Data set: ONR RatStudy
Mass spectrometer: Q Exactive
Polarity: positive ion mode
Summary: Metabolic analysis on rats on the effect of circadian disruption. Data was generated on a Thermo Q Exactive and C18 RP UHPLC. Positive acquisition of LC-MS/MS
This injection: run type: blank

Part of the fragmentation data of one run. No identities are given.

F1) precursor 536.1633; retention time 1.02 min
strong (>30%): 299.0612
medium (5-30%): 89.0600 91.0575 149.0449 167.0555 225.0430 239.0941 281.0513 300.0620 359.0280 415.0376
weak (<5%): 87.0442 133.0859 223.0633 271.0480 272.1126 283.0311 344.9796 345.9760 406.8464

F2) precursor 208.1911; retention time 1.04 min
strong (>30%): 84.9599 143.9969
medium (5-30%): 102.9704 120.9809 123.9737 125.9863 149.0599 167.9639 174.9850 184.9693 185.9741
weak (<5%): 105.0699 107.0857 109.0646 113.9639 115.9643 117.9595 119.0854 121.1013 121.9754 135.0806 135.1168 139.9768 145.1012 149.0963 151.0755 161.0964 162.0075 163.0755 163.1119 163.9630 165.9658 183.9758 191.0702 191.1067 203.9383

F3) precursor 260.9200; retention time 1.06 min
strong (>30%): 237.9087
medium (5-30%): 84.9598 121.9662 148.9775 191.0591 219.0541 219.8976 232.0393 236.9166 236.9482 238.9129 238.9438 254.9582 255.9187
weak (<5%): 90.9478 102.9704 113.9638 123.9647 135.9450 144.9824 159.0802 172.9426 173.0960 175.9770 181.9184 187.8828 189.9920 190.9525 192.0080 204.0080 205.9875 208.9556 210.0183 213.9700 220.9051 243.1379

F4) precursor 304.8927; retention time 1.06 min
strong (>30%): 197.8908 208.8833 222.9769 226.8939 253.8807 264.9867
medium (5-30%): 84.9599 111.1170 121.9662 123.9645 180.8882 192.8722 213.8868 215.9017 227.8945 230.9077 232.9056 235.8695 236.8598 254.8843 258.8829 264.8724 276.8960 280.8669 280.9341 281.8777 281.9341 282.8819 282.9321 282.9969
weak (<5%): 195.8754 235.0624 237.8625 241.8802 253.9233 281.9048

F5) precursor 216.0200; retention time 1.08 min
strong (>30%): 148.9773 164.9931 193.0034
medium (5-30%): 90.9477 111.0441 129.0547 129.0697 132.9579 149.9613 150.9656 150.9771 151.9383 155.0704 160.9778 162.9930 164.9824 166.9815 172.9885 173.0810 174.9877 191.9714 194.0069 216.0203
weak (<5%): 83.0493 84.9600 89.0599 95.0856 101.0598 109.1014 113.9639 125.0961 128.9508 133.9275 133.9692 152.9647 167.9721

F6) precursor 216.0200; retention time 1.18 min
strong (>30%): 148.9772 164.9930 193.0034
medium (5-30%): 111.0441 129.0548 129.0696 150.9761 151.9380 152.9644 155.0704 162.9928 166.9816 172.9890 173.0810 174.9883 194.0066 216.0201
weak (<5%): 83.0504 84.9610 89.0609 90.9488 95.0867 101.0599 109.1012 113.9638 125.0960 132.9028 132.9565 133.9287 134.9538 149.9617 150.9664 160.9772 171.1174 191.9711 199.0962

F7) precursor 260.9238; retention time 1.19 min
strong (>30%): 121.9663 237.9089
medium (5-30%): 84.9599 90.9478 135.9454 148.9774 175.9768 187.8829 189.9926 190.9537 191.0587 195.0009 204.0088 208.9548 210.0190 219.0553 219.8976 220.9756 232.0387 236.9162 236.9481 238.9135 238.9442 243.1374 254.9583 255.9192
weak (<5%): 172.9426 179.9027 192.0079 195.9584 201.0909 201.1275 205.9877 213.9694 215.1430 260.9249

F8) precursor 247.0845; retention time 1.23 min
strong (>30%): 124.0870 224.9275
medium (5-30%): 121.9662 123.9644 149.0484 175.0641 193.0748 198.0185 201.9325 219.0906 222.9319 223.8605 223.9201 247.0844
weak (<5%): 84.9600 125.0904 131.0381 144.9826 145.1012 146.9801 147.0328 164.8232 167.0592 182.9557 183.9240 187.1120 196.9323 200.9664 201.1276 206.9164 207.0080 219.0211 220.0949 229.0858 229.1230 237.1019

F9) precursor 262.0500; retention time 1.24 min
strong (>30%): 191.0365 217.0525 235.0627 237.9087 239.9078
medium (5-30%): 84.9598 90.9478 116.9634 118.9427 121.9578 121.9662 132.9581 134.9737 135.9455 136.9534 147.0103 148.9772 165.0211 171.9816 175.1122 175.9764 187.8826 189.0212 189.8812 189.9923 192.0080 203.1062 204.0083 205.9875 210.0187 217.1218 232.0391 238.9124 238.9439 255.9184 262.0494

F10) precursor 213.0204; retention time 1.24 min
strong (>30%): 149.9610 162.9928 213.0197
medium (5-30%): 90.9478 113.9637 121.0076 127.9694 130.9582 131.9298 139.0182 148.9683 148.9774 149.9409 167.9717 172.0184 172.9769 190.9883
weak (<5%): 81.0700 84.9599 88.9527 95.0494 95.0855 107.0855 121.9577 128.9512 131.9743 141.0005 144.9818 153.0912 163.9982 167.0134 167.1070 188.9915 190.0286 191.0240 195.1014

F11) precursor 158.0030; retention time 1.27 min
strong (>30%): 97.0076 106.9919 125.0025 128.9507
medium (5-30%): 78.9972 88.9685 90.9477 107.9504 115.9641 117.9595 125.9609 135.9453 135.9818 146.9613 153.9559
weak (<5%): 76.9332 89.9398 92.9481 105.9348 108.9582 111.9682 113.9637 114.9716 121.9662 126.0059 126.9554 130.0078 133.9746 135.9702 148.0184 158.0029

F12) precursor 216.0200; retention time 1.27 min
strong (>30%): 164.9926 193.0034
medium (5-30%): 111.0441 129.0548 148.9772 150.9660 150.9760 151.9381 152.9645 155.0703 160.9774 162.9929 166.9815 172.9891 173.0810 174.9866 216.0203
weak (<5%): 83.0503 84.9609 89.0608 90.9488 95.0857 97.1023 101.0598 111.0807 113.9635 129.0696 132.9555 133.9271 134.9548 139.0749 165.9945 171.1171 191.9715 194.0058 199.0962

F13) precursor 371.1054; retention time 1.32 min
strong (>30%): 91.0575 101.0599 111.0441 129.0546 147.0652 285.0093 355.0705
medium (5-30%): 83.0494 89.0598 124.0870 133.0858 148.9774 167.0555 268.9785 286.0104 299.0608 303.0198 306.8683 356.0707
weak (<5%): 92.0570 121.9659 123.9647 130.0579 148.0686 155.0095 165.1057 171.9939 201.8649 213.9292 219.8749 228.9105 248.8740 269.9791 284.9776

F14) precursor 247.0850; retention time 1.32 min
strong (>30%): 124.0870 175.0643 219.0906 224.9276 247.0849
medium (5-30%): 121.9677 123.9659 125.0190 131.0380 149.0487 167.0604 169.0453 193.0748 198.0185 220.0939 223.8609 237.1011
weak (<5%): 125.0920 129.0239 146.9806 147.0330 176.0692 182.9571 183.9231 187.1123 195.0024 196.0055 196.9328 200.9670 201.0772 201.9317 206.9163 222.9326 223.9200 223.9299 225.1082

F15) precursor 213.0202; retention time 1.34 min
strong (>30%): 162.9928 213.0197
medium (5-30%): 90.9478 113.9638 129.0479 130.9582 131.9299 139.0182 145.0428 148.9683 148.9773 149.9407 149.9608 167.9717 172.9771 188.9911 190.9894 195.1315
weak (<5%): 84.9599 107.0858 121.0075 121.9578 126.9544 127.9692 128.9526 131.9743 141.0005 144.9655 144.9819 146.9635 153.0913 158.0275 163.9980 172.0186 191.0241 197.1099

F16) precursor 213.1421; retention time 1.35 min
strong (>30%): 162.9928 213.1419
medium (5-30%): 90.9478 113.9638 121.0076 129.0479 130.9581 131.9299 139.0183 145.0429 148.9683 148.9774 149.9407 149.9609 167.9716 172.9767 190.9890 195.1310 197.1104
weak (<5%): 88.9526 95.0857 107.0855 121.9580 127.9692 128.9525 131.0273 131.9745 141.0006 150.0147 153.0910 163.9962 172.0187 179.0995 188.9910 191.0238 196.1331

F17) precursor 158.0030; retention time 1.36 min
strong (>30%): 97.0076 106.9919 125.0025
medium (5-30%): 78.9972 88.9685 90.9477 107.9504 115.9641 117.9595 121.9662 125.9610 128.9507 135.9454 135.9818 146.9613 153.9559
weak (<5%): 76.9332 89.9399 92.9482 105.9348 108.9583 111.9683 113.9636 114.9716 120.0236 126.0060 126.9557 130.0079 133.9746 135.9702 148.0184 158.0030

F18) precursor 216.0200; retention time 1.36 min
strong (>30%): 164.9925 193.0034
medium (5-30%): 111.0442 148.9772 150.9658 150.9759 151.9380 152.9646 155.0703 162.9928 166.9816 172.9889 173.0810 194.0071 198.1489 216.0203
weak (<5%): 81.0701 83.0493 84.9598 89.0598 93.0700 95.0857 101.0595 113.9639 125.0966 125.9538 129.0548 129.0697 132.9560 133.9273 134.9539 135.1171 152.1434 160.9775 174.9868 199.1520

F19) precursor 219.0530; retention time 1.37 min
strong (>30%): 195.0014
medium (5-30%): 113.9639 128.9510 145.1009 146.9613 147.0332 149.0123 150.9749 154.9413 159.0805 162.9747 164.9911 165.0436 172.9537 173.0962 176.9721 177.9563 191.0589 195.9669 196.0041 196.9330 197.0236 201.0912 206.0284
weak (<5%): 84.9598 95.0855 103.0068 121.9662 131.0857 136.9538 150.9513 177.0074 177.0905 179.0003 190.9519 219.0528

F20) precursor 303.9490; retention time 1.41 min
strong (>30%): 230.9077 253.8806 280.9340
medium (5-30%): 84.9598 111.1169 121.9661 123.9645 180.8880 182.1175 191.0364 192.8721 197.8908 208.8827 215.9020 217.0519 226.8940 234.8643 235.0626 235.8692 236.8613 253.9235 256.8823 262.0486 276.8955 279.9377 280.8691 281.9374 303.9503
weak (<5%): 95.0854 252.8778 252.9215 254.8727 254.9188 258.8833 263.0565 281.8744

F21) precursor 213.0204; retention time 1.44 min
strong (>30%): 162.9929 213.0197
medium (5-30%): 90.9478 121.9580 130.9582 131.9298 139.0182 145.0429 148.9684 148.9775 149.9407 149.9609 167.9717 172.9767 190.9889 191.0239
weak (<5%): 81.0702 88.9528 95.0856 107.0858 113.9638 121.0075 126.9546 127.9693 128.9519 129.0477 131.9740 141.0005 144.9819 149.1329 153.0912 163.9964 172.0181 172.9572 188.9907 195.1313

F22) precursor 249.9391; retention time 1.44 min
strong (>30%): 206.9818 224.9275 226.9238 226.9546
medium (5-30%): 123.9645 133.1012 150.0678 152.0470 161.0963 163.0753 163.1120 184.9693 185.9283 191.1073 198.9286 200.0167 203.9383 205.1218 208.9413 222.9769 225.9297 226.0462 233.1180 244.9349 249.9403
weak (<5%): 84.9599 107.0856 119.0854 121.1012 121.9662 145.1017 159.1176 177.0905 202.9620 227.9257 231.1386

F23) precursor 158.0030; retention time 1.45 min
strong (>30%): 97.0076 106.9920 125.0025
medium (5-30%): 78.9972 88.9685 115.9641 117.9595 121.9662 125.9610 128.9507 135.9454 135.9816 146.9613 153.9559
weak (<5%): 76.9332 89.9399 90.9477 92.9481 105.9349 107.9504 108.9583 111.9683 113.9637 114.9717 120.0236 126.0060 126.9554 130.0079 133.9747 135.9703 148.0185 158.0030

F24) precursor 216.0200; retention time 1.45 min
strong (>30%): 164.9925 193.0034
medium (5-30%): 111.0441 132.9550 148.9772 150.9657 150.9761 151.9379 152.9644 155.0704 162.9927 166.9813 173.0810 194.0068 216.0199
weak (<5%): 83.0501 84.9607 89.0607 95.0866 101.0598 113.9645 122.0202 123.9550 125.9535 129.0548 129.0699 132.9028 133.9274 134.9538 151.9671 160.9771 165.9948 172.9893 174.9866 198.1489 199.0962

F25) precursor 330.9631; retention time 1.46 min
strong (>30%): 230.9077 280.9341
medium (5-30%): 98.9842 149.0599 226.8781 237.9092 244.8892 265.9021 266.8730 279.9384 281.9362 284.8474 284.8822 308.8996 330.9616
weak (<5%): 84.9596 95.0853 106.0863 107.0856 113.9641 121.9661 124.0875 135.1170 165.1135 207.1241 228.9091 232.0752 236.8790 248.9012 255.9188 262.9219 265.8740 278.9373 283.8854 303.9493 306.8684

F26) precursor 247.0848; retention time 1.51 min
strong (>30%): 124.0870 219.0906 224.9276
medium (5-30%): 121.9662 123.9645 149.0487 175.0642 193.0747 198.0184 201.9321 222.9321 223.8605 237.1010 247.0849
weak (<5%): 125.0187 125.0905 131.0379 144.9817 146.9803 147.0330 154.0288 167.0591 169.0452 179.1543 182.9557 183.9230 187.1122 195.0013 196.0045 196.9326 201.1274 206.9164 220.0941 223.9317 229.1222 242.9375

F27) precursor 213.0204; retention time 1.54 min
strong (>30%): 149.9405 162.9928 213.0196
medium (5-30%): 121.9579 130.9581 131.9298 139.0180 148.9685 148.9776 149.9604 167.9716 172.9763 190.9890 191.0236
weak (<5%): 81.0702 88.9527 90.9032 90.9478 95.0855 107.0853 113.9637 121.0076 127.9691 128.9522 129.0476 131.9742 141.0003 144.9816 145.0427 150.0148 153.0909 163.9963 166.9793 172.9560 188.9911 195.1318

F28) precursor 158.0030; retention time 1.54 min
strong (>30%): 97.0077 106.9920 125.0025
medium (5-30%): 78.9972 115.9641 117.9595 121.9662 125.9610 128.9507 133.9747 135.9454 135.9816 146.9613 153.9559
weak (<5%): 76.9331 88.9685 89.9399 90.9477 92.9482 103.9554 105.9349 107.9504 108.9582 113.9637 114.9716 120.0235 126.0059 130.0079 135.9702 148.0186 158.0029

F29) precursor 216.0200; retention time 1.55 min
strong (>30%): 164.9922 193.0034
medium (5-30%): 111.0441 132.9554 133.9271 134.9538 135.1169 148.9772 150.9657 150.9759 151.9378 152.9644 155.0703 160.9770 162.9927 166.9816 173.0809 194.0067 216.0201
weak (<5%): 81.0700 83.0493 83.0864 93.0698 95.0855 101.0596 107.0854 109.1013 122.0194 123.9552 125.9539 129.0544 129.0697 151.9672 153.1271 172.9887 174.9859

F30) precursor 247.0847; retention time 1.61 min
strong (>30%): 124.0870 219.0905 224.9276
medium (5-30%): 121.9660 123.9644 125.0193 125.0906 131.0379 149.0484 169.0458 173.0058 175.0017 175.0641 193.0745 195.0017 198.0185 201.9312 206.9174 223.8609 237.1009 247.0843
weak (<5%): 84.9599 146.9807 148.0865 167.0591 182.9558 196.0045 196.9323 219.0209 220.0945 222.9319 223.0336 223.9303 225.1078 229.1227 243.1000

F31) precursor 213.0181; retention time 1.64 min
strong (>30%): 149.9405 162.9928 213.0197
medium (5-30%): 95.0856 121.9578 130.9582 131.9298 148.9686 148.9776 149.9598 190.9892 191.0239
weak (<5%): 81.0702 83.0858 88.9527 90.9033 90.9477 107.0853 113.9638 126.9546 127.9691 128.9528 139.0182 141.0005 144.9819 145.0426 149.1326 150.0144 163.9962 166.9794 167.9716 171.9828 172.9565 172.9759 186.0088 188.9912

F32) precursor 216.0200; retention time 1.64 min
strong (>30%): 164.9920 193.0034
medium (5-30%): 111.0441 132.9551 134.9539 148.9772 150.9658 150.9760 151.9379 152.9646 155.0703 160.9773 162.9927 166.9814 173.0810 194.0067 216.0199
weak (<5%): 81.0708 83.0493 84.9605 89.0605 95.0856 101.0605 109.1019 122.0193 123.9549 125.9534 129.0548 129.0701 132.9032 133.9271 151.9675 165.9948 170.9757 172.9892 174.9874

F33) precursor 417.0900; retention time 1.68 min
strong (>30%): 394.0714
medium (5-30%): 268.0966 366.0400 367.0435 376.0636 395.0748 404.0670
weak (<5%): 89.0597 104.1070 248.9003 269.0999 286.1069 312.1219 322.0505 377.0644 405.0703 417.0877

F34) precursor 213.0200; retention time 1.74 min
strong (>30%): 149.9406 162.9928 213.0197
medium (5-30%): 121.9580 130.9583 131.9298 148.9685 148.9776 190.9894 191.0237
weak (<5%): 83.0857 88.9526 90.9033 90.9478 95.0492 95.0856 113.9637 126.9548 127.9694 128.9528 129.0478 141.0001 144.9651 144.9818 145.0427 146.9632 150.0143 163.9964 166.9794 167.9513 167.9717 171.9832 172.9563 172.9760 186.0090 188.9911

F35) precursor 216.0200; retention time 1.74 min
strong (>30%): 164.9919 193.0035
medium (5-30%): 111.0442 132.9551 134.9538 148.9772 150.9659 150.9761 151.9382 152.9646 155.0703 162.9929 173.0810 194.0064 216.0199
weak (<5%): 81.0701 83.0494 89.0605 95.0856 109.1012 122.0191 123.9550 125.9538 129.0552 129.0697 133.9272 149.9408 151.9669 160.9774 166.9816 170.9756 172.9889 174.9549 174.9913 175.9804 199.0963

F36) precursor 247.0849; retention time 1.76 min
strong (>30%): 124.0870 224.9279
medium (5-30%): 123.9643 125.0188 125.0906 149.0486 169.0452 175.0641 193.0747 198.0188 219.0907 223.8604 237.1007 247.0845
weak (<5%): 81.0701 95.0856 113.9635 121.9659 131.0380 146.9805 148.0867 150.9756 165.1141 167.0592 179.1540 182.9563 195.0014 196.0044 196.9322 201.8991 219.0214 220.0944 222.9326 223.0329 223.9298 225.1087

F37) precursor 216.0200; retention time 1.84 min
strong (>30%): 164.9918 193.0034
medium (5-30%): 111.0441 132.9552 133.9270 134.9537 148.9773 150.9659 150.9760 151.9381 152.9645 155.0704 162.9928 173.0811 194.0066 216.0196
weak (<5%): 81.0703 83.0492 89.0604 95.0857 101.0606 113.9644 122.0193 123.9550 125.9542 129.0549 129.0695 151.9666 160.9772 166.9818 170.9755 172.9887 174.9542 174.9888 175.9806 199.0965

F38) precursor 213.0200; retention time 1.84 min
strong (>30%): 149.9405 162.9928 213.0197
medium (5-30%): 121.9578 130.9583 131.9299 148.9686 148.9776 191.0237
weak (<5%): 88.9527 90.9033 90.9476 95.0856 107.0856 113.9638 126.9546 127.9690 128.9533 129.0475 141.0007 144.9654 144.9816 145.0430 146.9637 149.9608 150.0144 163.9966 166.9793 167.9509 171.9846 172.9565 172.9756 172.9901 186.0089 188.9911 190.9900

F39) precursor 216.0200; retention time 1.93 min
strong (>30%): 193.0034
medium (5-30%): 111.0441 132.9552 148.9772 150.9657 150.9758 151.9380 152.9644 155.0704 162.9929 164.9918 173.0810 194.0068 216.0200
weak (<5%): 81.0700 83.0856 89.0601 95.0857 109.1013 113.9636 122.0194 123.9552 125.9537 129.0545 129.0692 133.9272 134.9538 149.9403 151.9670 160.9774 165.9942 166.9814 168.9759 172.0933 172.9886 174.9936

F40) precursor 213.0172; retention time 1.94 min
strong (>30%): 149.9405 162.9928 213.0197
medium (5-30%): 121.9578 130.9582 131.9298 148.9685 148.9776 190.9902 191.0237
weak (<5%): 83.0857 88.9528 90.9033 95.0855 107.0856 113.9636 126.9546 127.9691 128.9526 129.0474 141.0005 144.9821 145.0428 146.9635 149.9609 150.0143 163.9962 166.9793 167.9510 171.9826 172.9562 172.9901 186.0087 188.9911 189.0083 195.1320
